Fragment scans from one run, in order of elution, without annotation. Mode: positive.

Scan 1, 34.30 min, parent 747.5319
747.5396:100, 745.5603:61, 744.5840:14, 741.9979:12, 740.0104:11,
739.5023:24, 739.0245:23, 729.5472:13, 722.4571:12, 624.5007:15,
612.8701:12, 419.2095:13, 400.3200:17, 397.2518:13, 385.3696:20,
378.3090:16, 359.2593:12, 356.2883:13, 355.7851:15, 342.3492:15,
341.3437:27, 339.2172:11, 309.1683:12, 292.7181:11, 283.1748:16,
267.1764:14, 265.1573:13, 133.0785:22

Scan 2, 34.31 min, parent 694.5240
692.4946:100, 688.4695:34, 679.4558:68, 678.4639:33, 664.4648:42,
663.4499:41, 622.5276:41, 621.4004:87, 561.4053:55, 541.4229:38,
505.3361:58, 482.3758:45, 465.3415:38, 447.2932:92, 434.2871:33,
429.2773:51, 425.3935:32, 389.2595:42, 387.2399:33, 371.2394:52,
349.2500:40, 317.7056:33, 309.2742:61, 291.2206:74, 272.1942:45,
133.0846:51, 117.0911:68, 115.0715:36

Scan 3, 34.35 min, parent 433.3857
431.4234:100, 431.1820:35, 430.4207:26, 397.3116:21, 396.2172:33,
392.0467:10, 390.9366:23, 341.1572:30, 326.1257:48, 325.2451:29,
320.2496:29, 310.1015:49, 297.2607:54, 293.2052:27, 292.7032:52,
270.2398:47, 226.2184:11, 146.1550:30, 137.0823:44, 130.9745:7,
117.1179:22, 113.0935:40, 103.0344:19, 95.9922:16, 94.0596:49

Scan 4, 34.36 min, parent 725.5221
723.5107:19, 722.5777:18, 717.5083:54, 717.0015:15, 708.5773:30,
686.4370:53, 685.4402:100, 664.4625:27, 591.3699:20, 590.8541:17,
546.5054:21, 407.3390:17, 400.3050:26, 391.3524:18, 389.3250:15,
385.3563:20, 377.8078:21, 377.2258:17, 355.7869:37, 342.3374:17,
341.3389:53, 339.7084:16, 333.7777:30, 324.2114:16, 309.2010:24,
301.2726:50, 298.1820:20, 262.2610:21

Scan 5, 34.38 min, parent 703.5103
701.5652:41, 700.5748:35, 697.9662:16, 695.9847:22, 695.4952:18,
694.9760:42, 685.5125:24, 683.3560:20, 664.4632:22, 663.4518:100,
568.8413:30, 503.3047:22, 495.2601:30, 447.3716:17, 439.2127:62,
385.3681:48, 377.8056:28, 358.2655:19, 355.7890:25, 353.2137:15,
341.3485:39, 309.2778:19, 309.2172:15, 296.1935:25, 295.6831:25,
283.2296:19, 265.1641:15, 117.0905:21

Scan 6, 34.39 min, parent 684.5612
684.5592:100, 681.4890:4, 679.4650:2, 669.5582:2, 668.5199:2,
667.5199:4, 665.4686:4, 664.4565:3, 648.4507:2, 621.4221:3,
608.4123:2, 561.3822:2, 506.3270:3, 447.2895:8, 443.2780:2,
439.2038:2, 419.2845:2, 403.3465:4, 389.2260:3, 384.1432:2,
338.2343:2, 333.7726:2, 301.2686:4, 292.7133:2, 291.7215:2,
257.2435:3, 131.0998:4, 93.0603:2

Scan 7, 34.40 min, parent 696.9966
679.4628:100, 621.3994:58, 603.4091:25, 563.3774:40, 506.3716:27,
505.3157:63, 465.3510:28, 448.2903:29, 447.2874:84, 445.2703:32,
431.2751:23, 390.2558:25, 389.2532:74, 387.2267:33, 372.2602:24,
367.2603:34, 349.2553:50, 331.7302:36, 331.2264:66, 313.1908:25,
311.2859:25, 302.2014:46, 299.7186:23, 291.2104:38, 274.1777:28,
273.1972:30, 133.0863:29, 118.0907:24

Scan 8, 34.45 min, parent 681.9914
679.4556:18, 667.5483:24, 665.4629:24, 664.4582:27, 663.4454:100,
621.4023:28, 546.8422:17, 535.4579:22, 529.3470:20, 495.2589:20,
441.2761:17, 439.2021:25, 403.3398:66, 385.3619:18, 384.1627:17,
381.3788:21, 378.3022:48, 363.3021:31, 355.7909:16, 353.2106:19,
341.3287:44, 331.2066:17, 301.2762:31, 265.1718:24, 257.2465:17,
133.0827:19, 117.0882:20, 115.0684:16

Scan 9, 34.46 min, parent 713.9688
706.1461:19, 699.5330:18, 698.4975:16, 679.4774:20, 661.4378:16,
629.2927:16, 573.3876:18, 568.8558:16, 521.2972:23, 418.6844:15,
371.1462:22, 367.2698:22, 360.7709:15, 355.2653:22, 346.2414:18,
341.3365:32, 329.1910:16, 317.1970:35, 303.2085:19, 299.1718:21,
295.2451:18, 283.2534:24, 270.2478:25, 269.2393:100, 258.1769:16,
168.1031:17, 118.0944:18, 117.0876:38

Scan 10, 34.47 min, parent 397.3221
397.3268:100, 395.3189:2, 394.0685:1, 381.3042:2, 373.1669:1,
324.7963:1, 318.9187:2, 291.1862:1, 213.1273:1, 135.9256:1,
98.0662:1

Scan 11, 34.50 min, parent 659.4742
659.4779:100, 657.4556:53, 656.5204:24, 643.4753:29, 564.3624:31,
529.4063:26, 515.3444:26, 459.2721:34, 437.2714:23, 421.2564:24,
415.2456:26, 403.2313:23, 399.3875:25, 385.3503:26, 380.3949:24,
377.2246:25, 370.3078:25, 353.2301:33, 347.1662:33, 341.3557:38,
316.2342:23, 314.8400:23, 309.2816:27, 309.1784:23, 283.1720:26,
275.1786:24, 272.1813:25, 265.1569:26

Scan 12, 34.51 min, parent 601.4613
601.4608:100, 599.4830:4, 599.2731:5, 598.3461:3, 583.4744:3,
565.4661:3, 563.2401:3, 558.3060:3, 505.3106:2, 472.4207:3,
471.2033:2, 445.3327:3, 432.3333:3, 411.2744:3, 394.3523:3,
387.3065:3, 331.2573:7, 330.9092:2, 321.7374:3, 317.1781:3,
313.2307:2, 302.1847:5, 285.1190:3, 269.1695:2, 119.0963:3,
115.0697:3, 111.0746:2, 105.0746:3

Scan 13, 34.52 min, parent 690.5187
690.5179:100, 688.9566:4, 688.7813:3, 688.6315:3, 688.5133:4,
687.5161:3, 685.7542:4, 657.4716:2, 430.4935:2, 372.1869:2,
367.2636:4, 366.3843:3, 353.7367:3, 324.2185:2, 310.2648:2,
309.3047:2, 295.7031:2, 292.7168:2, 291.2089:3, 288.8928:2,
271.0734:2, 270.7039:3, 255.2369:3, 251.1877:3, 115.0810:4,
109.1015:2, 108.0429:3, 101.0649:2

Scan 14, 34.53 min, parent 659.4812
659.4854:44, 657.4826:46, 653.4926:18, 651.4835:30, 650.9933:20,
635.3682:22, 606.3700:18, 605.4953:20, 597.5070:20, 561.4565:18,
524.8201:29, 459.2799:33, 429.3829:37, 397.2328:29, 385.3666:66,
377.8126:42, 355.8031:18, 353.2180:19, 342.3467:22, 341.3362:100,
333.1870:34, 325.2660:24, 317.7025:40, 309.1936:52, 298.1689:25,
265.1659:24, 133.0808:26, 117.0892:30

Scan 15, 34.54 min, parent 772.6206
772.6139:100, 759.9066:2, 738.5435:2, 721.6735:2, 678.8102:2,
675.4968:2, 615.5649:2, 610.7156:2, 506.4234:2, 481.3671:2,
467.1104:2, 431.3544:2, 413.2768:2, 351.1857:2, 349.3109:2,
331.2054:2, 329.3173:4, 326.1895:2, 301.2069:2, 285.2782:6,
283.0326:2, 280.1736:2, 277.7145:2, 256.0553:2, 133.0845:2,
120.0783:2, 117.0975:4, 116.0603:2

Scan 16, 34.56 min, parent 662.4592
659.5295:30, 653.4316:29, 651.4841:34, 563.4918:30, 561.4778:31,
551.3244:30, 470.3610:31, 469.3740:41, 457.3326:30, 443.2910:31,
441.3138:40, 393.3629:30, 391.7947:35, 385.3563:100, 384.1342:32,
377.2176:52, 353.2101:44, 342.3310:56, 341.3376:76, 340.1927:29,
336.2585:47, 333.1914:40, 327.1951:57, 314.2387:89, 276.1561:94,
133.0902:57, 111.1141:41, 89.0527:40

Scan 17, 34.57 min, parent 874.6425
867.3103:45, 840.4406:58, 795.5573:31, 779.3941:74, 741.5654:31,
717.1823:29, 699.3564:60, 679.4888:40, 676.0093:35, 597.4709:43,
591.4088:57, 590.3657:42, 562.7150:31, 529.4203:58, 471.0998:80,
455.2231:37, 451.5305:52, 447.6720:57, 438.3022:75, 389.2612:69,
346.7284:100, 341.3683:72, 335.2166:92, 331.1699:75, 307.7650:57,
289.1775:65, 286.0518:52, 130.0287:58

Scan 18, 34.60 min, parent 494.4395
494.4344:43, 477.3964:7, 411.1039:4, 388.3559:4, 387.3438:39,
347.3018:5, 344.3120:3, 332.2986:3, 331.3043:5, 330.3044:17,
329.3018:100, 286.2845:4, 285.2757:26, 281.2025:5, 256.2670:3,
197.2193:3, 134.0755:3, 131.1036:3, 130.0358:5, 124.1107:3,
117.0933:4, 112.1331:3, 111.1168:10, 110.8853:3, 105.0777:3,
99.1161:3, 97.0956:15, 97.0330:3

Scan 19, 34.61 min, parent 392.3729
389.2571:3, 377.2968:6, 376.3454:20, 375.3405:19, 373.3724:3,
343.3206:7, 343.0534:3, 308.8471:3, 300.0256:3, 297.2335:11,
293.1629:3, 286.2845:11, 285.2783:100, 285.0411:4, 284.1565:3,
283.9280:4, 283.7395:4, 268.2679:9, 261.1115:4, 169.2047:7,
132.1117:5, 127.1560:4, 125.1235:5, 117.0908:39, 113.1274:7,
111.1115:20, 108.0336:3, 97.1004:7

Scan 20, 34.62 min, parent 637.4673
635.3841:77, 634.4385:29, 628.9589:29, 547.3334:31, 523.3093:32,
503.3023:30, 491.4230:26, 459.3026:31, 458.3172:26, 429.3786:27,
421.2392:32, 415.2628:27, 397.2411:45, 386.3780:29, 385.3693:70,
381.3673:36, 380.2985:26, 376.9008:29, 358.2602:41, 341.3314:100,
309.1935:32, 292.2252:26, 274.1764:57, 273.7491:42, 133.0848:78,
130.1671:35, 117.0801:39, 113.0664:26

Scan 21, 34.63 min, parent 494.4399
494.4375:38, 477.4124:5, 405.3513:3, 388.3497:9, 387.3481:19,
347.3136:9, 330.3060:16, 329.3034:100, 329.1799:3, 286.2676:5,
285.2771:25, 281.1957:3, 133.0809:11, 130.0352:4, 125.1219:3,
117.0905:6, 113.1302:2, 111.1170:10, 103.0721:3, 97.0974:12,
89.0552:2

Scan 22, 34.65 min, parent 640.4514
638.5527:38, 637.4470:34, 631.9312:38, 623.5092:100, 620.4291:29,
613.3223:39, 529.3415:29, 505.8161:32, 503.3297:42, 491.4068:44,
437.2388:30, 427.3091:30, 421.2327:39, 416.2860:29, 386.3848:33,
385.3631:82, 377.2130:39, 369.2223:29, 364.1805:32, 362.2126:30,
355.2221:35, 326.2018:34, 309.1944:43, 299.3119:30, 297.3148:43,
276.1617:31, 133.0843:55, 131.0764:34

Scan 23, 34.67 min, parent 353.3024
353.3013:100, 312.3613:6, 302.1688:6, 301.2156:6, 296.1938:4,
280.0727:1, 109.0746:3, 105.0572:5

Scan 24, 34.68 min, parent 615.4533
613.4760:53, 612.4908:20, 608.3723:24, 596.4832:18, 591.3487:38,
557.4487:32, 505.3252:20, 477.2651:22, 415.2476:100, 398.2615:19,
397.2390:24, 386.3561:32, 385.3597:40, 377.2053:25, 371.2154:17,
353.2049:42, 342.3319:24, 341.3432:30, 336.2563:20, 333.1877:62,
331.1736:25, 320.1931:17, 309.1902:39, 297.3183:35, 276.1467:17,
265.1645:29, 259.2562:17, 133.0818:57

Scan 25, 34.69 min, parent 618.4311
616.4396:100, 615.4368:86, 613.3378:72, 591.3748:28, 570.2885:33,
525.2921:29, 513.4010:47, 483.2650:39, 471.3570:33, 437.2695:32,
421.2577:49, 402.2913:41, 399.2517:33, 385.3811:28, 378.2403:35,
377.2174:38, 375.2025:47, 341.3320:100, 336.2565:49, 333.1942:62,
314.2406:30, 297.3180:33, 276.1477:43, 274.1830:28, 265.1574:32,
254.1329:33, 133.0841:36, 111.0707:31

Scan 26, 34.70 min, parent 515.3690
515.3680:100, 513.4066:37, 512.2676:2, 493.1677:2, 477.1047:2,
476.0922:4, 475.0872:3, 474.0786:2, 473.1060:6, 472.1100:2,
471.1661:2, 467.3894:2, 464.3638:2, 437.3181:2, 363.1440:1,
349.1711:2, 330.2937:1, 330.1457:2, 325.3030:2, 318.7491:2,
311.2361:2, 283.2021:2, 282.2665:2, 273.1829:3, 136.0569:1,
116.0470:3, 102.1185:3, 101.0643:4

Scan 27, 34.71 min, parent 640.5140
635.3751:12, 624.4853:15, 623.4966:19, 579.3860:10, 563.3717:13,
540.8065:9, 503.2973:10, 479.2754:10, 469.3383:9, 453.3387:11,
421.2489:19, 398.2737:9, 397.2313:10, 385.3488:17, 380.2819:19,
371.2286:12, 369.2098:11, 353.2237:14, 302.2762:11, 301.2737:100,
300.3678:9, 285.1612:10, 276.1387:12, 265.1577:10, 255.2237:11,
133.0871:16, 111.1176:9, 85.1027:9

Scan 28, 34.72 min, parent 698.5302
698.5276:100, 696.6263:11, 683.4996:13, 680.5781:8, 680.4470:8,
679.4518:25, 667.5198:7, 621.4149:41, 564.3871:9, 563.3761:34,
505.3321:22, 504.3105:7, 503.3186:11, 487.3275:11, 449.3033:9,
448.2894:12, 447.4001:9, 447.2863:35, 445.2831:8, 429.2536:8,
389.2509:37, 371.2375:14, 331.2140:16, 313.2010:10, 311.2991:11,
302.2082:11, 117.1062:9, 115.0780:11

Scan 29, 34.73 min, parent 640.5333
640.5330:100, 637.4829:4, 631.4348:4, 624.5009:3, 623.4902:6,
613.3546:2, 586.4391:3, 491.4196:3, 459.2873:2, 441.2882:2,
427.2961:2, 386.3602:2, 386.2350:2, 385.3727:4, 377.3071:4,
377.2135:3, 371.2316:4, 359.3182:9, 341.3527:2, 333.1946:3,
320.2798:3, 319.2844:4, 309.1862:3, 302.2685:5, 301.2702:38,
294.1966:2, 133.0823:3, 117.0904:4

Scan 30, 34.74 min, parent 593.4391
591.4502:100, 579.5051:54, 569.2844:26, 547.3406:36, 503.3166:29,
473.4086:36, 463.2363:27, 458.7859:29, 386.3661:38, 385.3615:49,
383.2492:29, 358.2980:25, 355.2306:59, 353.2025:53, 341.3328:79,
327.2129:28, 326.3040:37, 314.2358:32, 310.3171:28, 309.3138:25,
309.1980:30, 298.2683:29, 297.3053:27, 289.1543:52, 287.1627:25,
283.1839:32, 265.1628:48, 111.1176:28

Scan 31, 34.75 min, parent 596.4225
594.6066:36, 588.0151:28, 580.4842:51, 579.4484:39, 571.7043:29,
557.4053:40, 523.2798:30, 485.3246:37, 471.3104:40, 441.3081:27,
429.3648:49, 421.2426:52, 385.3692:56, 385.2303:27, 377.2183:41,
347.2827:31, 341.3307:52, 327.2025:32, 309.1747:35, 285.2824:39,
282.7394:34, 276.1554:38, 254.1382:30, 133.0833:100, 105.0674:28,
89.0544:30

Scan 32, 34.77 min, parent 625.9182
623.5191:23, 623.3857:28, 618.3810:19, 586.4383:36, 563.3979:18,
561.3743:19, 537.3691:23, 491.2461:28, 486.3253:22, 485.3528:80,
447.2787:20, 436.3236:20, 429.2764:26, 415.2371:20, 377.2157:22,
360.7881:22, 353.1895:31, 352.7417:24, 350.2575:18, 338.2179:22,
312.2829:25, 297.2429:19, 286.7067:21, 273.1740:24, 269.2454:100,
266.1678:19, 258.1711:21, 113.0639:19

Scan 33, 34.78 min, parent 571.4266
569.4783:81, 553.4564:56, 552.4471:40, 525.2929:58, 465.1402:43,
447.3924:52, 429.2610:55, 427.2921:38, 386.3460:36, 385.3592:36,
384.7374:43, 371.2135:100, 348.3735:44, 346.1855:54, 339.3023:41,
336.2420:37, 327.1896:49, 326.2301:49, 318.2302:50, 315.1771:68,
311.2130:40, 309.1815:38, 283.1749:38, 279.2043:49, 265.1631:70,
133.0748:48, 130.1675:45, 127.1480:46

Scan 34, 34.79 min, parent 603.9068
601.4601:100, 587.4469:19, 550.4344:14, 477.4322:11, 469.7314:12,
453.5161:10, 447.2519:9, 433.4338:10, 415.2742:11, 397.2561:11,
386.3692:12, 385.3768:10, 384.0357:9, 349.1055:14, 348.2014:13,
331.2452:9, 313.2201:10, 309.2427:13, 307.2562:11, 302.2748:10,
287.2012:10, 285.1998:12, 284.2193:11, 284.1342:11, 270.0713:11,
261.0928:11, 130.1560:14, 122.1053:11

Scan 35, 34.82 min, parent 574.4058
572.5519:33, 571.4066:41, 569.3076:100, 562.9384:32, 540.7485:32,
537.3425:38, 529.3517:59, 514.3658:31, 481.2630:46, 457.2827:30,
417.2352:46, 415.2520:61, 391.1887:56, 387.3861:32, 386.3685:31,
385.3522:29, 377.2170:49, 375.2010:41, 343.3414:30, 341.3485:78,
333.1881:32, 303.1318:45, 289.1618:41, 287.1329:54, 147.0930:33,
117.0874:35, 109.0834:30, 99.0356:33

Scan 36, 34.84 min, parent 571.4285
569.3121:96, 568.5507:38, 557.4196:40, 553.4186:54, 547.3188:49,
529.3444:34, 525.2860:32, 486.3039:40, 479.2406:43, 445.3340:32,
430.2425:33, 421.2456:62, 398.2251:36, 397.2482:52, 385.3698:47,
385.2712:40, 371.2447:66, 353.2273:75, 341.3436:100, 333.1906:66,
327.2846:32, 309.1881:57, 297.3137:42, 133.0845:69, 123.1147:34,
121.0696:35, 117.0905:40, 89.0539:52

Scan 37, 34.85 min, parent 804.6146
804.6079:100, 787.5663:27, 766.1229:11, 661.4522:27, 649.4201:11,
595.3615:11, 486.3125:12, 457.8047:12, 453.2871:13, 423.7972:14,
392.2724:11, 339.2203:34, 322.7531:13, 321.7685:12, 315.7370:12,
314.7407:15, 314.1155:11, 302.2035:14, 295.2019:19, 292.7359:14,
285.1998:14, 284.2136:11, 271.2172:14, 251.1607:12, 205.7619:13,
121.0608:15, 117.0832:11, 113.0489:14

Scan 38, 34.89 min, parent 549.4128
547.5081:12, 547.3361:15, 546.9988:10, 546.5009:9, 535.4554:23,
486.3264:10, 474.3046:12, 397.2279:21, 385.3536:10, 384.2476:10,
377.2125:26, 362.8530:9, 358.2728:10, 357.1444:10, 343.3156:14,
341.3553:13, 333.1799:20, 329.2952:9, 327.1920:10, 299.3484:15,
298.3431:100, 296.3172:9, 285.2833:15, 284.1787:9, 276.1616:9,
265.1625:11, 133.0839:14, 117.0895:17

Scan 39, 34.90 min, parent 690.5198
690.5151:100, 688.9109:3, 688.5214:5, 687.5178:2, 566.7889:2,
535.3036:3, 510.1960:2, 503.3043:3, 501.3838:2, 483.3539:2,
477.2769:3, 455.2890:2, 393.3254:2, 383.8421:2, 328.2383:2,
324.2427:2, 322.2253:4, 302.2119:2, 301.2921:2, 291.2122:3,
289.2237:3, 287.2013:2, 283.2625:4, 280.2015:4, 273.1855:2,
270.7130:2, 265.1857:3, 126.0953:2

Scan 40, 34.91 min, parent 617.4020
617.4064:100, 615.4568:11, 614.4890:4, 560.9437:3, 513.3740:3,
505.2963:4, 486.3429:4, 475.2910:4, 471.3292:4, 421.2445:6,
415.2589:8, 377.2094:4, 374.2316:5, 369.2409:4, 362.2232:3,
347.1716:6, 341.3380:5, 325.7550:4, 312.2102:4, 311.2845:5,
303.2233:3, 289.1816:4, 276.1109:6, 271.1785:3, 267.2136:4,
262.0888:4, 133.0890:5, 105.0984:4

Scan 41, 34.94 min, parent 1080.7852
1078.8235:23, 1077.1479:67, 1076.3584:26, 1074.7152:44, 1063.7811:100,
992.5009:37, 921.8099:30, 920.6043:67, 916.7841:12, 904.8395:98,
857.4455:56, 839.6094:12, 765.8672:23, 749.6039:44, 681.4376:49,
619.2661:56, 556.3547:26, 514.2894:51, 451.3427:95, 443.2949:74,
429.2890:60, 404.3186:70, 367.7135:23, 365.4026:28, 300.7590:35,
253.1473:79, 99.0880:35

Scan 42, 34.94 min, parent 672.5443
672.5359:100, 670.5276:17, 669.5530:11, 657.5086:8, 655.5073:38,
653.4511:7, 634.4747:7, 610.4822:10, 531.3806:16, 530.3759:35,
529.5792:10, 529.3710:91, 511.3917:7, 486.3473:8, 459.2690:14,
411.7715:7, 403.2385:47, 368.2331:9, 335.2567:14, 331.2008:8,
313.1605:7, 301.2359:7, 292.2241:7, 291.2230:8, 265.1031:10,
123.1187:7, 122.0319:8, 105.0659:8

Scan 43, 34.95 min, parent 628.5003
626.5043:6, 625.6689:9, 625.5422:6, 611.4905:12, 594.4525:5,
583.3179:6, 567.4803:6, 488.3550:5, 486.3343:14, 485.3451:100,
441.4115:6, 438.2828:7, 415.2591:10, 412.3948:5, 398.3878:6,
388.1201:5, 360.2078:6, 359.2074:33, 347.2012:6, 325.1891:5,
315.1805:7, 293.0941:15, 292.0947:24, 274.0736:7, 270.2509:5,
252.2000:5, 100.0805:5, 95.0956:6

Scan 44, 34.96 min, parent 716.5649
716.5604:100, 714.5019:8, 701.4999:5, 700.5369:13, 699.7457:4,
699.5380:28, 696.4916:5, 654.4135:4, 621.4240:5, 574.3903:11,
573.3949:45, 510.5595:3, 461.3824:3, 448.2860:3, 447.2528:8,
417.3700:9, 349.1685:3, 341.1875:4, 321.2498:3, 312.1120:3,
311.2820:4, 291.2334:8, 283.2752:4, 273.1813:5, 264.7365:4,
133.0831:5, 121.0603:7, 117.0860:3

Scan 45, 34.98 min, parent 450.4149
450.4109:7, 437.7227:2, 434.3874:4, 433.3811:8, 426.7898:2,
411.1521:2, 405.3059:4, 404.2543:3, 402.3716:4, 394.1573:4,
376.1678:4, 371.1772:3, 344.3200:15, 343.3188:66, 343.1136:2,
342.3274:4, 291.2769:2, 287.2982:4, 286.2754:17, 285.2762:100,
284.9635:4, 269.2579:3, 132.1047:3, 131.1026:7, 130.1520:2,
117.0644:4, 102.1168:8, 97.0913:4

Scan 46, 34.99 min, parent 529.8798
527.4000:100, 526.2792:22, 525.2834:54, 523.3022:24, 515.6273:22,
511.1483:24, 508.0749:21, 496.2715:22, 485.7944:22, 481.2514:21,
469.3723:23, 467.2776:21, 465.2684:24, 457.7215:34, 455.3210:31,
429.4172:22, 421.2516:27, 379.2179:23, 353.2256:21, 341.3394:20,
333.2633:30, 311.2117:29, 133.0803:35, 130.1686:34

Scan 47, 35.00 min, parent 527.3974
525.3560:38, 508.4286:17, 503.3075:18, 485.3070:21, 483.3079:16,
481.2805:23, 471.4680:14, 458.2978:15, 424.4098:26, 421.2356:21,
405.3739:14, 397.2261:21, 385.3622:18, 377.2124:25, 372.2374:14,
331.1762:36, 327.1949:100, 309.1917:17, 307.2235:15, 305.1686:16,
287.2331:14, 275.1827:15, 147.0800:14, 133.0828:33, 109.1053:15,
101.0609:15, 91.0510:16, 89.0534:18

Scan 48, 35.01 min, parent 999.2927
999.2886:28, 965.2625:22, 504.0981:16, 448.1133:19, 447.1196:32,
446.1166:67, 445.1127:83, 431.0799:22, 430.0751:41, 429.0905:23,
374.0842:28, 373.1003:79, 372.0993:77, 371.1014:80, 361.0180:20,
360.0382:25, 359.0241:58, 358.0675:14, 357.0638:41, 356.0733:31,
355.0687:100, 341.0197:24, 301.0534:17, 300.0611:23, 299.0593:53,
285.0115:45, 283.0445:17, 281.0504:40

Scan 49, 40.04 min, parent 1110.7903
1110.7855:3, 974.8067:6, 839.8306:8, 838.8386:52, 703.8888:2,
702.8678:18, 566.8920:26, 471.9421:2, 431.9177:5, 430.9120:100,
294.9399:4, 158.9663:12

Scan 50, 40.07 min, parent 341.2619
341.2668:100, 339.2715:2, 338.8179:2, 324.2885:2, 305.6940:1,
301.8339:1, 301.1419:11, 301.0225:1, 300.7944:2, 300.0344:1,
298.0850:2, 296.3338:2, 262.1165:2

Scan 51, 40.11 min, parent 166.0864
108.3852:12, 106.0622:24, 105.0684:100

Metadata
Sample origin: Bacteria (unidentified marine isolate)
Acquired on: micrOTOF-Q II
Preparation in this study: Cultures in A1 liquid medium extracted with ethyl acetate; reverse phase C18 LC-MS on micrOTOF-Q II, electrospray positive mode.
Study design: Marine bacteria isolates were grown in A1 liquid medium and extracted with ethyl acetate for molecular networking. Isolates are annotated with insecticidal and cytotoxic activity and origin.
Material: bacterial culture extract
Extract: ethyl acetate
Medium: A1 liquid medium
Insecticidal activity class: C
Method: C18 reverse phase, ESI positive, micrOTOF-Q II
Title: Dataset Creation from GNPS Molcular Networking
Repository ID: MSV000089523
